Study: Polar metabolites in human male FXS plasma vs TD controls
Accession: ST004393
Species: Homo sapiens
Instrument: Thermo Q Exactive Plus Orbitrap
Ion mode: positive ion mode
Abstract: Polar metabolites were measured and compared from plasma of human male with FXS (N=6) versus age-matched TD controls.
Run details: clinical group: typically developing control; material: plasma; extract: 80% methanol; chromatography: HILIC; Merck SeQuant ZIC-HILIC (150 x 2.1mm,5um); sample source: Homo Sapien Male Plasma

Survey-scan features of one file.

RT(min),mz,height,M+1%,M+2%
2.09,492.477,3.8e5,-,-
2.09,528.308,1.9e5,-,-
2.09,312.159,1.9e5,-,-
2.09,546.524,1.8e5,-,-
2.09,222.116,1.4e5,-,-
2.09,332.279,1.2e5,-,-
2.09,114.055,1.1e5,-,-
2.11,526.292,5.2e5,44,-
2.11,731.604,4.6e5,46,-
2.11,98.984,4.5e5,-,-
2.11,572.370,4.0e5,42,-
2.11,279.093,3.4e5,-,-
2.11,552.402,2.6e5,-,-
2.11,218.154,1.9e5,-,-
2.14,548.370,4.8e5,33,-
2.14,400.341,3.3e5,-,-
2.14,799.667,2.0e5,-,-
2.14,538.386,1.6e5,-,-
2.14,185.076,1.6e5,-,-
2.14,809.650,1.4e5,-,-
2.14,101.060,1.2e5,-,-
2.14,293.138,1.1e5,-,-
2.14,169.086,8.3e4,-,-
2.16,550.386,4.7e5,31,-
2.16,510.393,3.7e5,-,-
2.16,369.351,2.3e5,-,-
2.16,548.540,1.4e5,-,-
2.16,536.370,9.6e4,-,-
2.16,339.312,9.0e4,-,-
2.18,558.295,5.1e5,-,-
2.18,424.341,4.9e5,-,-
2.18,506.360,3.7e5,-,-
2.18,504.344,2.7e5,-,-
2.18,130.083,2.4e5,-,-
2.18,630.617,1.9e5,-,-
2.18,566.321,1.8e5,-,-
2.18,560.310,1.5e5,-,-
2.18,127.031,1.4e5,-,-
2.18,562.326,1.3e5,-,-
2.18,504.308,1.2e5,-,-
2.18,130.587,1.2e5,-,-
2.18,494.361,1.1e5,-,-
2.18,422.325,1.1e5,-,-
2.21,454.292,4.0e5,40,-
2.21,991.669,3.3e5,-,-
2.21,759.634,3.3e5,-,-
2.21,598.316,2.5e5,-,-
2.21,574.317,2.2e5,-,-
2.21,476.277,2.2e5,-,-
2.21,448.305,1.7e5,-,-
2.21,360.201,1.7e5,-,-
2.21,502.330,1.3e5,-,-
2.21,401.344,9.2e4,-,-
2.21,124.334,7.7e4,-,-
2.23,508.340,4.7e5,24,-
2.23,814.685,3.8e5,54,-
2.23,124.083,3.3e5,-,-
2.23,116.143,1.5e5,-,-
2.23,371.326,1.4e5,-,-
2.26,230.247,4.3e5,-,-
2.26,478.328,3.5e5,-,-
2.26,476.306,2.5e5,-,-
2.26,536.333,2.1e5,-,-
2.26,492.308,1.4e5,-,-
2.26,394.294,1.3e5,-,-
2.26,78.174,1.3e5,-,-
2.26,272.258,1.1e5,-,-
2.28,432.279,4.3e5,-,-
2.28,180.174,1.1e5,-,-
2.30,787.664,4.1e5,54,-
2.30,140.107,3.6e5,-,-
2.30,304.248,2.6e5,-,-
2.30,190.089,2.2e5,-,-
2.30,478.197,1.9e5,-,-
2.30,301.284,1.8e5,-,-
2.30,464.217,1.6e5,-,-
2.30,279.170,1.5e5,-,-
2.30,412.284,1.4e5,-,-
2.30,198.185,1.2e5,-,-
2.30,287.080,1.1e5,-,-
2.30,490.206,1.1e5,-,-
2.30,240.232,1.1e5,-,-
2.30,490.290,7.9e4,-,-
2.33,583.254,4.2e5,-,-
2.33,540.365,3.5e5,-,-
2.33,633.254,3.3e5,-,-
2.33,417.154,2.3e5,-,-
2.33,356.279,2.1e5,-,-
2.33,366.263,1.7e5,-,-
2.33,538.350,1.5e5,-,-
2.33,495.378,1.4e5,-,-
2.33,576.570,1.0e5,-,-
2.33,434.180,1.0e5,-,-
2.33,467.347,1.0e5,-,-
2.35,327.201,1.9e5,-,-
2.35,165.031,1.8e5,-,-
2.35,440.276,1.6e5,-,-
2.35,342.336,1.4e5,-,-
2.35,287.233,1.2e5,-,-
2.35,363.216,1.1e5,-,-
2.35,472.302,1.0e5,-,-
2.35,135.117,7.8e4,-,-
2.35,804.550,7.8e4,-,-
2.37,330.263,2.7e5,-,-
2.37,340.248,2.6e5,-,-
2.37,271.165,2.2e5,-,-
2.37,245.186,2.2e5,-,-
2.37,456.331,2.1e5,-,-
2.37,180.102,2.0e5,-,-
2.37,352.165,1.9e5,-,-
2.37,801.682,1.0e5,-,-
2.40,283.175,5.1e5,-,-
2.40,300.201,5.0e5,-,-
2.40,184.060,4.5e5,-,-
2.40,591.317,3.5e5,-,-
2.40,464.191,3.0e5,-,-
2.40,221.169,3.0e5,-,-
2.40,212.164,2.3e5,-,-
2.40,386.289,2.1e5,-,-
2.40,215.139,2.0e5,-,-
2.40,197.128,1.9e5,-,-
2.40,602.586,1.4e5,-,-
2.40,107.086,7.8e4,-,-
2.40,140.069,7.2e4,-,-
2.40,166.050,6.6e4,-,-
2.42,380.255,4.8e5,-,-
2.42,202.086,4.7e5,-,-
2.42,466.316,4.6e5,-,-
2.42,601.265,3.8e5,34,-
2.42,302.214,3.1e5,-,-
2.42,338.232,3.0e5,-,-
2.42,426.321,3.0e5,-,-
2.42,306.263,2.2e5,-,-
2.42,476.191,2.1e5,-,-
2.42,256.175,2.0e5,-,-
2.42,192.159,2.0e5,-,-
2.42,430.294,1.9e5,-,-
2.42,453.343,1.8e5,-,-
2.42,176.074,1.8e5,-,-
2.42,301.118,1.8e5,-,-
2.42,313.175,1.3e5,-,-
2.42,257.149,1.2e5,-,-
2.42,366.336,1.0e5,-,-
2.42,205.097,1.0e5,-,-
2.42,245.149,1.0e5,-,-
2.42,183.101,9.6e4,-,-
2.42,133.101,9.1e4,-,-
2.42,339.311,6.5e4,-,-
2.45,302.232,5.0e5,-,-
2.45,194.081,4.5e5,-,-
2.45,204.138,2.3e5,-,-
2.45,358.258,2.2e5,-,-
2.45,231.170,2.1e5,-,-
2.45,187.144,1.9e5,-,-
2.45,378.240,1.9e5,-,-
2.45,158.117,1.3e5,-,-
2.45,243.134,1.2e5,-,-
2.45,186.112,1.0e5,-,-
2.45,330.227,7.1e4,-,-
2.47,332.242,2.6e5,-,-
2.47,125.107,2.4e5,-,-
2.47,402.211,1.6e5,-,-
2.47,71.073,8.8e4,-,-
2.47,177.112,8.6e4,-,-
2.47,209.128,7.1e4,-,-
2.49,249.144,1.2e5,-,-
2.49,206.154,6.4e4,-,-
2.52,194.092,1.7e5,-,-
2.52,114.087,1.4e5,-,-
2.52,217.999,1.3e5,-,-
2.54,155.118,2.2e5,-,-
2.54,227.175,1.3e5,-,-
2.54,233.078,9.7e4,-,-
2.54,217.104,8.8e4,-,-
2.54,208.096,8.2e4,-,-
2.54,219.996,8.1e4,-,-
2.54,227.139,6.8e4,-,-
2.54,146.137,6.4e4,-,-
2.56,144.102,2.6e5,-,-
2.56,211.180,1.5e5,-,-
2.56,115.088,8.0e4,-,-
2.59,137.071,2.1e5,-,-
2.59,96.081,1.6e5,-,-
2.59,104.111,8.6e4,-,-
2.61,112.076,5.0e5,-,-
2.61,156.102,4.5e5,-,-
2.61,193.994,1.8e5,-,-
2.61,604.602,1.4e5,-,-
2.61,181.026,1.2e5,-,-
2.61,105.104,1.0e5,-,-
2.61,632.633,1.0e5,-,-
2.61,222.112,9.4e4,-,-
2.64,191.997,2.6e5,-,-
2.64,172.097,1.5e5,-,-
2.64,272.185,1.4e5,-,-
2.64,178.116,1.3e5,-,-
2.64,190.053,8.6e4,-,-
2.64,200.237,8.1e4,-,-
2.66,381.079,1.2e5,-,-
2.66,140.070,1.0e5,-,-
2.66,109.101,9.2e4,-,-
2.66,136.076,7.9e4,-,-
2.66,208.133,6.0e4,-,-
2.66,203.139,5.1e4,-,-
2.68,248.169,9.2e4,-,-
2.68,182.081,7.4e4,-,-
2.68,139.106,6.9e4,-,-
2.71,192.138,3.4e5,-,-
2.71,119.118,6.2e4,-,-
2.73,126.103,4.6e5,-,-
2.73,138.091,2.9e5,-,-
2.73,169.097,2.8e5,-,-
2.73,150.077,2.8e5,-,-
2.73,154.053,1.6e5,-,-
2.73,242.284,1.4e5,-,-
2.73,196.097,1.3e5,-,-
2.73,182.092,8.9e4,-,-
2.73,223.107,8.3e4,-,-
2.73,428.275,7.9e4,-,-
2.73,216.066,7.5e4,-,-
2.73,196.108,5.6e4,-,-
2.73,206.067,5.0e4,-,-
2.73,240.109,4.9e4,-,-
2.76,160.901,5.3e4,-,-
2.76,284.185,4.4e4,-,-
2.78,166.032,9.7e4,-,-
2.78,175.108,8.4e4,-,-
2.78,141.138,5.7e4,-,-
2.80,168.123,9.3e4,-,-
2.80,174.055,8.3e4,-,-
2.80,161.071,7.3e4,-,-
2.80,277.068,5.7e4,-,-
2.80,186.112,5.3e4,-,-
2.83,124.059,3.7e5,-,-
2.83,137.107,6.3e4,-,-
2.85,97.992,4.9e5,-,-
2.85,212.118,4.3e5,-,-
2.85,101.071,4.1e5,-,-
2.85,146.165,4.0e5,-,-
2.85,120.102,3.7e5,-,-
2.85,544.339,3.5e5,-,-
2.85,155.154,3.3e5,-,-
2.85,155.081,2.8e5,-,-
2.85,137.082,2.4e5,-,-
2.85,99.056,2.1e5,-,-
2.85,196.133,2.1e5,-,-
2.85,278.247,2.1e5,-,-
2.85,164.067,2.0e5,-,-
2.85,126.066,1.9e5,-,-
2.85,193.133,1.9e5,-,-
2.85,114.103,1.9e5,-,-
2.85,114.128,1.8e5,-,-
2.85,220.133,1.8e5,-,-
2.85,89.060,1.7e5,-,-
2.85,365.206,1.7e5,-,-
2.85,383.217,1.7e5,-,-
2.85,206.139,1.6e5,-,-
2.85,87.056,1.6e5,-,-
2.85,400.243,1.6e5,-,-
2.85,206.154,1.5e5,-,-
2.85,116.082,1.3e5,-,-
2.85,133.086,1.3e5,-,-
2.85,213.159,1.3e5,-,-
2.85,405.199,1.2e5,-,-
2.85,131.081,1.2e5,-,-
2.85,118.082,1.2e5,-,-
2.85,130.097,1.2e5,-,-
2.85,89.071,1.2e5,-,-
2.85,159.076,1.1e5,-,-
2.85,179.092,1.1e5,-,-
2.85,150.112,1.0e5,-,-
2.85,75.056,9.4e4,-,-
2.85,250.987,9.2e4,-,-
2.85,207.087,9.1e4,-,-
2.85,284.196,9.1e4,-,-
2.85,123.080,9.0e4,-,-
2.85,255.243,8.3e4,-,-
2.85,234.185,7.8e4,-,-
2.85,169.133,7.1e4,-,-
2.85,201.159,7.1e4,-,-
2.85,158.117,7.0e4,-,-
2.85,167.101,7.0e4,-,-
2.85,204.123,6.6e4,-,-
2.88,874.783,1.0e5,-,-
2.88,118.123,8.6e4,-,-
2.88,207.017,8.5e4,-,-
2.88,225.036,7.9e4,-,-
2.88,184.097,5.3e4,-,-
2.92,104.118,4.5e5,-,-
2.92,152.070,2.0e5,-,-
2.92,182.075,1.7e5,-,-
2.92,119.085,9.7e4,-,-
2.92,247.051,3.9e4,-,-
2.95,287.100,3.9e5,17,-
2.95,130.050,2.5e5,-,-
2.95,199.096,1.1e5,-,-
2.95,261.121,8.8e4,-,-
2.95,222.098,6.4e4,-,-
2.95,900.798,5.2e4,-,-
2.95,222.123,4.7e4,-,-
2.95,147.076,4.6e4,-,-
2.97,260.185,3.0e5,-,-
2.97,178.114,2.0e5,-,-
2.97,150.128,1.8e5,-,-
2.97,168.076,1.2e5,-,-
2.97,235.080,8.9e4,-,-
2.97,123.080,7.4e4,-,-
2.97,164.118,6.4e4,-,-
2.97,97.040,4.8e4,-,-
2.97,872.768,4.7e4,-,-
3.00,105.074,9.5e4,-,-
3.00,119.060,7.0e4,-,-
3.00,180.065,6.2e4,-,-
3.00,605.605,5.6e4,-,-
3.00,94.930,4.6e4,-,-
3.02,258.170,8.8e4,-,-
3.02,492.477,7.9e4,-,-
3.02,193.154,6.8e4,-,-
3.04,876.799,6.5e4,-,-
3.04,759.636,6.0e4,-,-
3.04,239.248,6.0e4,-,-
3.04,221.092,5.9e4,-,-
3.04,251.096,5.0e4,-,-
3.04,227.139,4.9e4,-,-
3.04,370.354,4.9e4,-,-
3.04,161.128,4.3e4,-,-
3.04,213.094,4.2e4,-,-
3.07,171.185,1.5e5,-,-
3.07,247.107,9.1e4,-,-
3.07,122.077,7.7e4,-,-
3.07,248.091,6.6e4,-,-
3.07,175.108,6.0e4,-,-
3.07,270.109,5.2e4,-,-
3.07,212.084,4.8e4,-,-
3.09,190.050,2.4e5,-,-
3.09,550.628,8.9e4,-,-
3.09,208.022,8.2e4,-,-
3.09,208.154,7.8e4,-,-
3.09,310.114,7.4e4,-,-
3.09,257.113,6.3e4,-,-
3.09,207.113,4.1e4,-,-
3.12,277.061,2.7e5,-,-
3.12,200.058,6.8e4,-,-
3.12,174.112,6.6e4,-,-
3.12,207.028,6.3e4,-,-
3.14,104.111,7.3e4,-,-
3.14,216.123,6.0e4,-,-
3.14,234.185,5.8e4,-,-
3.14,304.299,4.5e4,-,-
3.16,119.118,6.6e4,-,-
3.16,176.070,6.3e4,-,-
3.16,128.107,5.9e4,-,-
3.16,284.196,5.8e4,-,-
3.16,303.074,5.4e4,-,-
3.16,332.331,4.3e4,-,-
3.19,140.070,1.3e5,-,-
3.19,203.139,8.2e4,-,-
3.19,171.138,7.2e4,-,-
3.19,124.052,7.1e4,-,-
3.19,251.054,5.9e4,-,-
3.19,380.255,5.5e4,-,-
3.19,129.139,4.2e4,-,-
3.21,72.081,4.7e5,-,-
3.21,179.119,1.5e5,-,-
3.21,115.050,1.1e5,-,-
3.21,198.112,7.9e4,-,-
3.23,136.039,3.0e5,-,-
3.23,304.211,1.6e5,-,-
3.23,235.119,1.3e5,-,-
3.23,175.048,7.3e4,-,-
3.23,186.112,6.7e4,-,-
3.23,248.077,5.5e4,-,-
3.26,177.066,3.1e5,-,-
3.26,82.066,6.0e4,-,-
3.26,156.102,5.7e4,-,-
3.26,172.133,4.6e4,-,-
3.28,190.086,2.9e5,-,-
3.28,130.065,1.7e5,-,-
3.28,220.108,8.9e4,-,-
3.28,168.102,6.3e4,-,-
3.28,344.227,5.6e4,-,-
3.28,178.199,4.1e4,-,-
3.31,178.114,3.0e5,-,-
3.31,167.092,2.0e5,-,-
3.31,144.065,1.7e5,-,-
3.31,150.058,1.6e5,-,-
3.31,97.040,7.5e4,-,-
3.31,142.105,7.0e4,-,-
3.31,402.212,5.9e4,-,-
3.31,96.064,5.3e4,-,-
3.31,143.040,4.7e4,-,-
3.31,184.144,4.7e4,-,-
3.33,148.042,1.9e5,-,-
3.33,177.095,7.5e4,-,-
3.33,205.064,6.0e4,-,-
3.33,124.112,5.9e4,-,-
3.33,353.207,4.6e4,-,-
3.35,188.128,6.6e4,-,-
3.35,104.037,5.7e4,-,-
3.38,170.117,1.9e5,-,-
